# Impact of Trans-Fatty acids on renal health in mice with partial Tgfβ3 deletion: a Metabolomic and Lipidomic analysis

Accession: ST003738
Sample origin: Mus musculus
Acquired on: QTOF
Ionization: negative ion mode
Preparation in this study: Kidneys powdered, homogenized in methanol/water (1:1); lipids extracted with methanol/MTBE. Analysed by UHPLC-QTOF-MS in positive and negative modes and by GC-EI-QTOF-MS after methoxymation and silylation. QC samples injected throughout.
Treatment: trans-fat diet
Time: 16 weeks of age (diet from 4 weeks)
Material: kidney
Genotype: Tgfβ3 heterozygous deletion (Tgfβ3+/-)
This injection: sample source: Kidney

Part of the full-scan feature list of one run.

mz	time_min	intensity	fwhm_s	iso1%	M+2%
205.841	33.59	2.8e3	8	-	-
507.816	33.59	2.7e3	4	-	-
557.814	33.59	2.6e3	4	-	-
293.900	33.59	2.5e3	6	-	-
187.862	33.59	2.4e3	8	-	-
139.007	33.59	2.1e3	9	-	-
854.969	33.59	2.1e3	13	-	-
307.831	33.59	2.0e3	5	-	-
200.988	33.59	2.0e3	7	-	-
203.955	33.59	1.9e3	10	-	-
605.814	33.59	1.8e3	7	-	-
251.865	33.59	1.7e3	4	-	-
1090.938	33.59	1.6e3	13	-	-
1022.931	33.59	1.6e3	36	-	-
93.035	33.59	1.5e3	14	-	-
473.283	33.59	1.5e3	11	-	-
193.858	33.59	1.3e3	6	-	-
249.875	33.59	1.3e3	5	-	-
234.976	33.59	1.3e3	4	-	-
191.861	33.59	1.3e3	8	-	-
439.942	33.59	1.2e3	6	-	-
219.883	33.59	1.2e3	4	-	-
219.845	33.59	1.2e3	8	-	-
283.855	33.59	1.2e3	5	-	-
437.946	33.59	1.2e3	5	-	-
167.875	33.59	1.1e3	5	-	-
166.866	33.61	2.9e3	14	-	-
218.889	33.61	2.9e3	12	-	-
367.920	33.61	2.8e3	8	-	-
265.000	33.61	2.7e3	9	-	-
269.131	33.61	2.2e3	24	-	-
247.878	33.61	1.7e3	6	-	-
318.980	33.61	1.6e3	20	-	-
189.859	33.61	1.6e3	7	-	-
292.902	33.61	1.5e3	6	-	-
209.834	33.61	1.5e3	6	-	-
226.922	33.61	1.4e3	32	-	-
450.974	33.61	1.3e3	17	-	-
236.097	33.61	1.1e3	4	-	-
474.968	33.61	1.1e3	19	-	-
261.892	33.61	1.0e3	5	-	-
700.962	33.62	3.0e3	62	-	-
183.923	33.62	2.8e3	17	-	-
397.227	33.62	2.4e3	13	-	-
268.983	33.62	2.2e3	30	-	-
337.206	33.62	2.1e3	13	-	-
243.891	33.62	1.4e3	16	-	-
345.959	33.62	1.3e3	12	-	-
184.923	33.62	1.2e3	11	-	-
211.936	33.62	9.5e2	13	-	-
329.958	33.64	1.9e3	12	-	-
377.949	33.64	1.5e3	14	-	-
441.252	33.64	1.3e3	12	-	-
215.867	33.64	1.3e3	18	-	-
359.973	33.64	1.0e3	6	-	-
188.949	33.64	9.9e2	49	-	-
326.957	33.64	9.6e2	4	-	-
670.960	33.66	1.1e3	15	-	-
257.934	33.66	1.1e3	8	-	-
368.977	33.66	1.0e3	15	-	-
393.172	33.66	9.9e2	4	-	-
252.942	33.66	8.7e2	11	-	-
227.913	33.67	1.8e3	30	-	-
381.232	33.67	1.3e3	8	-	-
371.958	33.67	1.1e3	13	-	-
482.815	33.67	1.1e3	43	-	-
889.939	33.67	1.1e3	19	-	-
342.841	33.67	9.9e2	4	-	-
620.963	33.67	9.9e2	14	-	-
400.974	33.67	9.1e2	26	-	-
770.952	33.67	9.0e2	19	-	-
421.842	33.67	9.0e2	26	-	-
323.129	33.67	8.3e2	7	-	-
406.862	33.69	9.4e2	64	-	-
520.968	33.69	9.4e2	10	-	-
570.966	33.69	8.7e2	9	-	-
216.871	33.69	8.3e2	36	-	-
258.986	33.71	1.4e3	23	-	-
150.962	33.71	1.4e3	35	-	-
118.979	33.71	1.1e3	19	-	-
267.147	33.71	9.9e2	12	-	-
434.872	33.71	9.7e2	7	-	-
140.900	33.71	8.3e2	63	-	-
468.832	33.72	1.0e3	28	-	-
162.932	33.72	8.9e2	49	-	-
97.005	33.72	8.7e2	74	-	-
123.004	33.74	2.8e3	73	-	-
253.922	33.74	1.8e3	55	-	-
221.968	33.74	1.7e3	8	-	-
86.976	33.74	1.1e3	24	-	-
119.009	33.76	2.4e3	5	-	-
248.964	33.76	1.5e3	42	-	-
225.026	33.76	1.1e3	11	-	-
105.014	33.77	3.0e3	29	-	-
129.937	33.77	1.5e3	40	-	-
144.959	33.77	9.1e2	95	-	-
353.862	33.77	8.7e2	12	-	-
164.996	33.77	8.3e2	13	-	-
183.008	33.79	2.4e3	69	-	-
262.911	33.79	1.4e3	120	-	-
